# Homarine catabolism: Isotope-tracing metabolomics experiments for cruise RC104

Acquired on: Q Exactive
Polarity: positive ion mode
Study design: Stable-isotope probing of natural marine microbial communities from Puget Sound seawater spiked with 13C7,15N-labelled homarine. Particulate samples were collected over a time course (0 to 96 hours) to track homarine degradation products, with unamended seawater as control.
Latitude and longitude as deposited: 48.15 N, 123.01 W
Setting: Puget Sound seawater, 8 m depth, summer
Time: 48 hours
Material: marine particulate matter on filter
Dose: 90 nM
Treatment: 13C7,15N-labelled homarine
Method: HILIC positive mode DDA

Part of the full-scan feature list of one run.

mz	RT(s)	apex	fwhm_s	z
272.1489	119	1.8e4	17	-
110.1048	119	1.6e4	20	-
286.2009	119	1.5e4	36	-
139.1229	119	1.5e4	27	-
85.0653	119	1.4e4	21	-
215.9782	119	1.3e4	14	-
185.1171	120	3.4e4	24	-
124.1122	120	2.3e4	19	-
215.1276	120	2.2e4	34	-
219.2065	120	1.6e4	14	-
138.1276	120	1.6e4	9	-
174.1488	122	6.0e4	19	-
218.2113	122	4.8e4	27	-
208.1695	122	4.5e4	17	-
319.2264	122	2.2e4	24	-
316.2227	122	1.7e4	12	-
305.2431	122	1.2e4	16	-
91.0421	122	1.1e4	11	-
158.1175	123	5.1e4	34	-
266.1723	123	4.5e4	15	-
624.3223	123	3.5e4	19	1
248.1854	123	2.7e4	23	-
228.1868	123	1.3e4	9	-
157.0858	125	5.2e4	11	-
284.2063	125	4.3e4	16	-
83.0497	125	2.3e4	42	-
101.0601	125	1.9e4	35	-
329.2431	125	1.8e4	11	-
106.0654	125	1.5e4	24	-
197.0782	125	1.4e4	8	-
165.1022	125	1.3e4	21	-
213.1120	125	1.3e4	24	-
107.0607	125	1.3e4	21	-
73.0767	125	1.3e4	27	-
186.1487	125	1.2e4	18	-
143.0702	125	1.1e4	7	-
152.1280	126	6.8e4	8	-
175.0964	126	6.7e4	11	-
453.3431	126	6.4e4	24	-
135.1015	126	4.6e4	32	-
220.1541	126	3.2e4	14	-
129.0910	126	1.6e4	11	-
143.1066	126	1.5e4	23	-
192.1747	126	1.3e4	20	-
214.1799	126	1.3e4	20	-
122.0064	126	1.2e4	15	-
566.4271	126	1.1e4	17	-
73.0848	126	9.7e3	18	-
173.1284	128	4.3e4	15	-
409.2206	128	1.5e4	11	-
470.3696	128	1.4e4	13	-
265.1544	129	4.1e4	20	-
343.2951	129	4.0e4	37	-
263.1421	129	3.4e4	12	-
520.3547	129	2.0e4	27	-
213.1462	129	1.9e4	10	-
284.1853	129	1.9e4	14	-
157.1335	129	1.8e4	11	-
205.1910	129	1.7e4	13	-
207.1046	129	1.6e4	10	-
278.1959	129	1.6e4	11	-
134.0964	129	1.5e4	36	-
145.1335	129	1.4e4	14	-
149.0134	129	1.4e4	22	-
290.2685	129	1.1e4	11	-
111.0555	129	1.0e4	20	-
160.1331	131	6.1e4	15	-
217.1044	131	4.9e4	11	-
219.0567	131	4.9e4	11	-
282.1544	131	3.3e4	21	-
246.2061	131	3.3e4	22	-
394.1704	131	3.0e4	14	-
310.1857	131	1.8e4	10	-
341.2624	131	1.7e4	18	-
66.0345	131	1.7e4	17	-
147.1127	131	1.5e4	10	-
390.2846	131	1.5e4	13	-
366.1756	131	1.4e4	15	-
329.2794	131	1.4e4	12	-
98.0719	131	1.4e4	22	-
179.1623	131	1.4e4	24	-
141.0657	131	1.4e4	23	-
192.1229	131	1.3e4	8	-
265.1643	131	1.1e4	10	-
74.0607	131	1.0e4	7	-
184.1695	132	4.5e4	14	-
422.2016	132	2.0e4	14	-
125.0962	132	1.9e4	47	-
454.3466	132	1.8e4	21	-
149.1324	132	1.6e4	11	-
194.4193	132	1.4e4	11	-
391.2086	132	1.2e4	17	-
138.0913	133	3.0e4	24	-
166.1589	133	2.6e4	10	-
98.0734	133	1.4e4	7	-
191.1390	133	1.4e4	10	-
228.2320	133	9.8e3	11	-
283.1384	135	1.6e4	11	-
112.0872	135	1.3e4	17	-
357.2742	135	1.1e4	8	-
220.1695	135	9.4e3	11	-
386.2533	136	4.7e4	55	-
300.1649	136	3.7e4	12	-
426.1865	136	2.1e4	10	-
178.0973	136	1.5e4	13	-
471.2444	136	1.4e4	10	-
178.1225	136	1.4e4	18	-
86.0843	136	1.2e4	20	-
99.0557	136	1.0e4	17	-
414.2845	137	4.1e4	23	-
289.1279	137	3.2e4	10	-
320.2428	137	1.6e4	11	-
329.1204	137	1.5e4	8	-
315.2639	137	1.4e4	12	-
75.0559	137	1.1e4	8	-
370.2222	137	1.0e4	10	-
217.0886	137	8.6e3	7	-
332.2175	139	2.7e4	12	-
272.2329	139	2.2e4	13	-
346.2585	139	2.0e4	8	-
407.3110	139	2.0e4	10	-
173.0920	139	1.5e4	10	-
442.2431	139	1.2e4	20	-
210.1487	139	1.2e4	10	-
313.1754	139	9.3e3	17	-
306.1907	140	3.1e4	18	-
304.1751	140	2.4e4	52	-
446.2594	142	3.7e4	10	-
187.1440	142	3.5e4	9	-
302.2069	142	3.3e4	16	-
350.1808	142	2.2e4	13	-
288.1438	142	2.0e4	13	-
249.1265	142	2.0e4	9	-
373.2442	142	1.9e4	12	-
251.1132	142	1.5e4	9	-
170.1538	143	7.7e4	5	-
316.2115	143	7.2e4	7	-
264.1802	143	6.8e4	6	-
315.1659	143	5.2e4	10	-
183.1015	143	4.8e4	11	-
152.1433	143	4.0e4	5	-
102.0917	143	3.9e4	50	-
365.1951	143	3.9e4	6	1
324.1649	143	3.9e4	11	-
201.1120	143	3.8e4	6	-
303.2274	143	3.8e4	10	-
342.1755	143	3.8e4	8	-
323.1805	143	3.5e4	5	-
115.0868	143	3.3e4	8	-
141.0909	143	3.2e4	7	-
165.0909	143	3.2e4	9	-
97.0652	143	3.2e4	59	-
430.2794	143	3.2e4	10	-
450.2694	143	3.2e4	6	-
359.2287	143	3.1e4	9	-
332.2064	143	3.0e4	9	-
290.1958	143	2.7e4	17	-
351.2162	143	2.6e4	16	-
438.2330	143	2.6e4	5	-
288.1802	143	2.4e4	42	-
172.0967	143	2.2e4	24	-
125.0710	143	2.2e4	44	-
593.3288	143	2.2e4	5	-
320.2066	143	2.2e4	6	-
180.0766	143	2.1e4	8	-
334.1856	143	2.1e4	31	-
340.2115	143	2.0e4	6	-
98.0604	143	1.9e4	14	-
171.1014	143	1.8e4	24	-
263.1639	143	1.8e4	8	-
81.0704	143	1.8e4	14	-
316.1962	143	1.4e4	9	-
121.0649	143	1.4e4	6	-
169.0858	144	7.4e4	6	-
132.1019	144	7.2e4	29	-
264.1438	144	7.0e4	6	-
362.2532	144	6.8e4	10	-
229.1544	144	6.7e4	5	-
247.2014	144	6.4e4	5	-
260.1855	144	5.9e4	5	-
242.1748	144	5.7e4	5	-
246.1698	144	5.6e4	6	-
293.1704	144	5.6e4	5	-
211.0964	144	5.6e4	6	-
402.2481	144	5.6e4	6	-
123.0805	144	5.5e4	6	-
334.2220	144	5.2e4	3	-
127.0754	144	5.1e4	6	-
228.1592	144	4.7e4	5	-
244.1541	144	4.7e4	5	-
186.1123	144	4.7e4	8	-
426.1964	144	4.7e4	5	-
234.1335	144	4.6e4	8	-
272.1699	144	4.6e4	5	-
219.1224	144	4.5e4	5	-
107.0705	144	4.4e4	8	-
400.2325	144	4.3e4	6	-
120.0809	144	4.2e4	6	-
274.1646	144	4.2e4	6	-
211.1439	144	4.2e4	5	-
187.0963	144	4.1e4	6	-
374.2168	144	4.0e4	6	-
285.1998	144	4.0e4	8	-
166.0862	144	4.0e4	6	-
156.1383	144	4.0e4	5	-
149.0709	144	3.9e4	12	-
392.2274	144	3.8e4	5	-
195.1015	144	3.8e4	5	-
139.0753	144	3.8e4	9	-
152.0705	144	3.7e4	6	-
181.0857	144	3.7e4	6	-
256.1652	144	3.6e4	6	-
416.2275	144	3.5e4	6	-
294.1543	144	3.5e4	6	-
218.1385	144	3.4e4	6	-
246.1333	144	3.4e4	8	-
410.2014	144	3.4e4	5	-
157.0858	144	3.4e4	5	-
93.0703	144	3.4e4	6	-
360.2376	144	3.4e4	6	-
278.1232	144	3.3e4	5	-
278.1594	144	3.3e4	9	-
326.1805	144	3.3e4	6	-
305.2431	144	3.2e4	5	-
86.0969	144	3.1e4	16	-
95.0496	144	3.1e4	12	-
322.1856	144	3.1e4	9	-
418.2432	144	3.1e4	6	-
230.1385	144	3.1e4	8	-
288.1914	144	3.1e4	6	-
314.1607	144	2.9e4	20	-
213.1120	144	2.8e4	10	-
281.1227	144	2.8e4	8	-
113.0599	144	2.8e4	8	-
330.1907	144	2.8e4	24	-
200.1281	144	2.7e4	8	-
285.2281	144	2.7e4	13	-
290.1594	144	2.7e4	26	-
242.1385	144	2.7e4	8	-
349.2005	144	2.7e4	5	-
260.1492	144	2.6e4	10	-
331.1898	144	2.6e4	5	-
432.2225	144	2.5e4	6	-
182.1175	144	2.5e4	13	-
318.2020	144	2.5e4	6	-
214.1436	144	2.4e4	10	-
124.0758	144	2.4e4	26	-
376.2324	144	2.4e4	8	-
318.2272	144	2.3e4	55	-
398.2168	144	2.3e4	6	-
318.1907	144	2.3e4	46	-
112.0759	144	2.3e4	28	-
255.1337	144	2.3e4	9	-
444.2588	144	2.2e4	27	-
222.1334	144	2.2e4	6	-
154.0861	144	2.2e4	16	-
274.1281	144	2.2e4	5	-
132.0655	144	2.2e4	13	-
137.0960	144	2.1e4	5	-
103.0869	144	2.1e4	30	-
254.1595	144	2.1e4	12	-
142.0862	144	2.1e4	24	-
372.2012	144	2.1e4	10	-
67.0423	144	2.0e4	17	-
316.1752	144	2.0e4	13	-
248.1491	144	2.0e4	9	-
211.1075	144	2.0e4	16	-
446.2743	144	1.9e4	9	-
240.1591	144	1.9e4	10	-
126.0550	144	1.9e4	19	-
180.1018	144	1.9e4	23	-
298.1645	144	1.9e4	12	-
159.1127	144	1.8e4	26	-
146.1175	144	1.8e4	10	-
348.2013	144	1.8e4	14	-
344.2065	144	1.7e4	36	-
137.1073	144	1.7e4	44	-
138.0661	144	1.7e4	32	-
225.1343	144	1.6e4	9	-
158.0811	144	1.6e4	16	-
298.1856	144	1.5e4	10	-
156.1019	145	7.1e4	9	-
312.2013	145	6.1e4	6	-
99.0444	145	5.6e4	8	-
110.0603	145	5.2e4	21	-
208.1079	145	4.9e4	14	-
60.0645	145	4.6e4	13	-
285.1305	145	3.1e4	8	-
190.0722	145	2.8e4	6	-
274.1757	145	2.7e4	6	-
80.0501	145	2.3e4	56	-
315.3002	145	2.3e4	21	-
254.1133	145	2.2e4	5	-
128.1070	145	2.1e4	37	-
191.0814	145	2.1e4	7	-
261.1207	145	2.1e4	40	-
82.0531	145	2.0e4	17	-
131.1179	145	1.9e4	20	-
145.0971	145	1.9e4	28	-
119.0605	145	1.8e4	25	-
258.1335	145	1.8e4	10	-
198.1124	145	1.7e4	31	-
126.0914	145	1.4e4	34	-
104.0372	145	1.4e4	41	-
359.2185	146	3.2e4	10	-
144.1018	146	2.0e4	40	-
122.5472	146	1.9e4	44	-
127.0866	146	1.6e4	37	-
62.9824	148	3.9e4	174	-
299.1711	148	1.9e4	22	-
148.0967	148	1.8e4	22	-
244.2633	148	1.6e4	46	-
165.0676	149	4.5e4	34	-
298.0965	149	2.9e4	24	-
88.0955	149	2.1e4	42	-
124.0412	150	3.6e4	49	-
279.0813	150	1.5e4	24	-
107.0607	150	1.4e4	215	-
114.5585	152	2.7e4	80	-
180.0443	152	2.3e4	33	-
385.1465	152	1.8e4	14	-
275.0908	152	9.4e3	59	-
380.1912	153	7.0e4	15	1
144.9274	153	4.0e4	172	-
120.9724	153	2.2e4	30	-
78.9563	153	1.9e4	172	-
158.1539	153	9.2e3	98	-
122.0064	155	2.6e4	134	-
186.9439	155	1.9e4	77	-
143.0484	155	1.2e4	53	-
111.0394	155	1.0e4	33	-
106.9718	155	8.8e3	166	-
151.0116	155	8.8e3	56	-
167.0160	155	8.2e3	8	-
175.0964	156	3.6e4	50	-
166.0461	156	2.4e4	44	-
156.9906	156	1.5e4	49	-
279.0949	156	1.0e4	18	-
137.9838	156	9.0e3	22	-
186.1852	156	8.7e3	182	-
215.0887	156	8.5e3	5	-
210.1335	157	2.5e4	50	-
302.1707	157	2.0e4	20	-
163.0328	157	1.0e4	28	-
256.0587	157	8.5e3	166	-
158.0964	157	7.9e3	54	-
87.0446	159	1.2e4	52	-
234.0983	159	1.1e4	32	-
212.0326	159	9.8e3	166	-
84.0579	160	4.3e4	12	-
113.0712	160	3.7e4	33	-
142.0516	160	1.2e4	87	-
235.9128	160	1.1e4	50	-
148.0392	160	7.9e3	53	-
211.1188	160	7.7e3	15	-
228.1440	161	2.0e4	40	-
193.1070	161	9.3e3	33	-
282.1552	161	8.1e3	17	-
112.0508	163	2.9e4	36	-
124.0587	163	1.5e4	28	-
225.1596	163	8.3e3	28	-
202.2165	163	7.7e3	21	-
107.0706	164	4.3e4	33	-
89.0714	164	3.9e4	35	-
194.0923	164	2.8e4	39	-
261.1160	166	3.5e4	28	-
165.0400	166	2.4e4	30	-
146.0600	166	2.0e4	33	-
129.1387	166	1.4e4	49	-
147.9592	166	1.3e4	174	-
126.0775	166	1.0e4	204	-
114.0552	166	9.7e3	39	-
213.0942	166	8.7e3	15	-
167.0814	167	1.4e4	31	-
177.0657	167	1.3e4	33	-
129.0523	167	9.5e3	21	-
216.0951	167	9.1e3	14	-
123.0803	167	8.7e3	14	-
124.0969	170	7.3e4	28	-
79.0218	170	5.7e4	29	-
168.9460	170	1.1e4	25	-
250.0933	171	1.3e4	43	-
89.0795	171	7.9e3	8	-
123.0803	174	8.8e3	60	-
211.1553	174	8.3e3	25	-
114.0664	174	7.9e3	24	-
213.0941	174	7.7e3	7	-
170.9697	175	2.1e4	31	-
166.0498	175	1.1e4	46	-
108.0685	175	7.7e3	152	-
84.0579	177	3.7e4	5	-
149.0709	177	2.2e4	33	-
215.0890	178	1.1e4	22	-
147.9836	178	1.1e4	103	-
321.1686	179	8.3e3	24	-
216.0958	181	1.1e4	61	-
129.0547	181	7.8e3	29	-
167.0927	182	6.6e4	30	-
166.0974	182	4.8e4	32	-
84.0578	182	2.6e4	6	-
